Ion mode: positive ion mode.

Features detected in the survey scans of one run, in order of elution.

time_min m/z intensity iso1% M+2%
1.11 230.995 4.5e1 - -
1.12 157.016 4.0e1 - -
1.12 382.040 3.8e1 - -
1.14 543.133 5.6e1 - -
1.16 346.052 6.4e1 - -
1.17 147.080 3.3e1 - -
1.18 157.020 3.3e1 - -
1.18 310.094 1.4e2 - -
1.19 340.081 6.9e1 - -
1.20 229.958 6.2e1 - -
1.21 177.042 8.6e1 - -
1.21 406.995 3.4e1 - -
1.22 141.021 8.5e1 - -
1.23 256.086 4.8e1 - -
1.23 158.968 4.1e1 - -
1.25 128.955 4.2e1 - -
1.28 461.994 1.4e2 - -
1.28 769.092 1.1e2 - -
1.28 938.931 9.1e1 - -
1.28 398.003 6.9e1 - -
1.28 651.162 6.4e1 32 -
1.28 384.042 6.2e1 - -
1.28 940.941 6.1e1 - -
1.28 499.948 4.9e1 - -
1.28 684.003 3.8e1 - -
1.28 598.144 3.8e1 - -
1.28 672.028 3.7e1 - -
1.28 476.953 3.7e1 - -
1.28 575.940 3.5e1 - -
1.29 448.007 5.5e1 - -
1.29 368.042 4.5e1 - -
1.29 345.092 7.3e1 - -
1.30 356.155 4.5e1 - -
1.30 162.080 4.3e1 - -
1.35 169.039 4.0e1 - -
1.35 338.101 3.4e1 - -
1.36 338.107 3.6e1 - -
1.38 263.022 4.0e1 - -
1.38 143.962 3.4e1 - -
1.40 277.035 1.3e2 - -
1.42 133.035 9.5e1 - -
1.42 346.053 6.3e1 - -
1.42 361.005 5.6e1 - -
1.42 362.009 5.3e1 - -
1.43 150.062 1.4e2 - -
1.43 291.070 3.7e1 - -
1.45 290.089 3.7e1 - -
1.46 340.084 1.2e2 - -
1.46 308.598 1.0e2 17 -
1.46 668.079 6.4e1 - -
1.46 669.086 5.3e1 - -
1.47 162.026 1.2e2 - -
1.47 332.136 4.1e1 - -
1.47 290.084 3.8e1 - -
1.48 664.111 1.5e2 - -
1.49 141.962 1.5e2 - -
1.50 524.063 3.3e1 - -
1.51 482.105 1.5e2 25 -
1.51 143.962 3.4e1 - -
1.52 139.009 3.4e1 - -
1.57 307.081 4.4e1 - -
1.60 186.960 3.7e1 - -
1.62 307.083 3.4e1 - -
1.66 326.968 1.0e2 19 -
1.67 211.968 1.1e2 11 -
1.67 298.018 4.6e1 - -
1.67 215.941 4.3e1 - -
1.68 130.053 7.3e1 - -
1.68 285.941 3.8e1 - -
1.69 228.972 1.1e2 - -
1.69 256.969 6.6e1 - -
1.70 164.077 3.5e1 - -
1.71 228.011 4.5e1 - -
1.78 270.100 3.3e1 - -
1.80 184.984 3.6e1 - -
1.83 173.144 7.7e1 - -
1.84 322.108 5.8e1 - -
1.84 248.979 4.8e1 - -
1.85 132.052 5.6e1 - -
1.85 482.108 4.3e1 - -
1.87 158.004 6.3e1 - -
1.87 346.051 4.6e1 - -
1.88 312.130 8.4e1 - -
1.88 130.052 6.9e1 - -
1.88 666.058 4.5e1 - -
1.88 298.567 4.3e1 - -
1.88 275.569 3.9e1 - -
1.89 182.085 1.6e2 - -
1.89 165.058 8.6e1 - -
1.89 136.077 6.2e1 - -
1.89 409.088 3.3e1 - -
1.89 166.073 5.5e1 9 -
1.89 538.121 4.7e1 - -
1.90 166.078 6.7e1 - -
1.92 247.130 5.0e1 - -
1.92 170.048 3.9e1 - -
1.93 102.016 3.6e1 - -
1.94 241.158 4.5e1 - -
1.95 414.162 6.3e1 - -
2.00 138.094 6.9e1 - -
2.00 187.060 4.3e1 - -
2.00 473.214 8.5e1 - -
2.01 241.162 3.7e1 - -
2.03 499.192 6.3e1 - -
2.04 147.347 1.6e2 - -
2.04 147.401 1.0e2 - -
2.04 180.074 6.4e1 - -
2.05 392.109 3.8e1 - -
2.05 613.177 3.5e1 - -
2.16 342.145 1.0e2 - -
2.18 186.961 5.9e1 - -
2.19 124.042 5.1e1 - -
2.19 306.040 4.9e1 - -
2.19 275.117 3.4e1 - -
2.27 645.121 4.1e1 - -
2.27 516.087 5.6e1 - -
2.27 254.165 4.8e1 - -
2.28 308.097 3.3e1 - -
2.33 186.964 5.0e1 - -
2.35 128.954 5.8e1 - -
2.36 146.063 1.2e2 19 -
2.36 403.116 5.3e1 - -
2.38 227.079 1.1e2 - -
2.38 191.037 3.4e1 - -
2.39 180.069 1.2e2 - -
2.41 211.085 1.1e2 - -
2.42 192.069 1.4e2 - -
2.44 138.058 8.7e1 - -
2.44 322.109 3.8e1 - -
2.45 102.015 3.7e1 - -
2.51 385.108 1.0e2 - -
2.51 750.043 8.4e1 - -
2.51 223.058 7.0e1 - -
2.51 127.043 5.9e1 - -
2.52 735.116 1.4e2 - -
2.52 868.993 8.4e1 - -
2.52 408.047 6.9e1 - -
2.52 626.004 5.0e1 - -
2.53 886.016 9.1e1 - -
2.53 465.959 4.9e1 - -
2.53 870.989 4.7e1 65 -
2.53 390.034 3.4e1 - -
2.54 460.959 1.3e2 - -
2.55 178.057 4.0e1 - -
2.55 121.087 7.7e1 - -
2.56 167.095 1.3e2 - -
2.56 320.139 3.4e1 - -
2.57 236.136 5.6e1 - -
2.57 131.051 3.9e1 - -
2.59 344.087 5.5e1 - -
2.60 186.961 6.3e1 - -
2.62 365.190 3.5e1 - -
2.63 158.084 1.5e2 - -
2.63 155.036 1.2e2 - -
2.63 686.076 5.8e1 - -
2.64 384.114 1.4e2 25 -
2.64 371.004 1.3e2 14 -
2.64 137.027 6.8e1 - -
2.64 112.078 3.7e1 - -
2.65 590.060 5.4e1 - -
2.65 195.129 4.4e1 - -
2.66 162.057 4.3e1 - -
2.66 195.124 4.3e1 - -
2.69 220.121 1.4e2 - -
2.69 102.016 4.4e1 - -
2.73 125.026 1.4e2 8 -
2.73 206.050 5.2e1 - -
2.78 341.134 5.2e1 - -
2.79 141.963 1.1e2 - -
2.81 299.053 4.3e1 - -
2.82 238.098 1.1e2 - -
2.82 400.148 1.0e2 - -
2.82 283.081 5.3e1 - -
2.82 534.025 5.1e1 - -
2.82 375.038 3.9e1 - -
2.82 439.216 3.3e1 - -
2.82 188.114 8.7e1 - -
2.88 319.130 4.2e1 - -
2.88 130.970 9.6e1 - -
2.88 100.115 3.3e1 - -
2.93 570.094 1.4e2 26 -
2.97 285.999 7.3e1 - -
3.02 158.006 1.1e2 - -
3.02 239.152 4.5e1 - -
3.05 298.100 1.1e2 - -
3.06 446.012 6.5e1 - -
3.07 342.106 5.3e1 - -
3.14 102.016 4.7e1 - -
3.15 113.967 1.4e2 - -
3.15 250.151 9.9e1 - -
3.20 413.146 5.6e1 - -
3.20 173.027 3.5e1 - -
3.21 193.058 3.7e1 - -
3.26 163.079 4.3e1 - -
3.27 186.960 6.6e1 - -
3.27 131.053 4.1e1 - -
3.31 259.125 5.2e1 - -
3.31 506.990 4.5e1 - -
3.32 871.085 1.4e2 - -
3.32 209.063 1.2e2 14 -
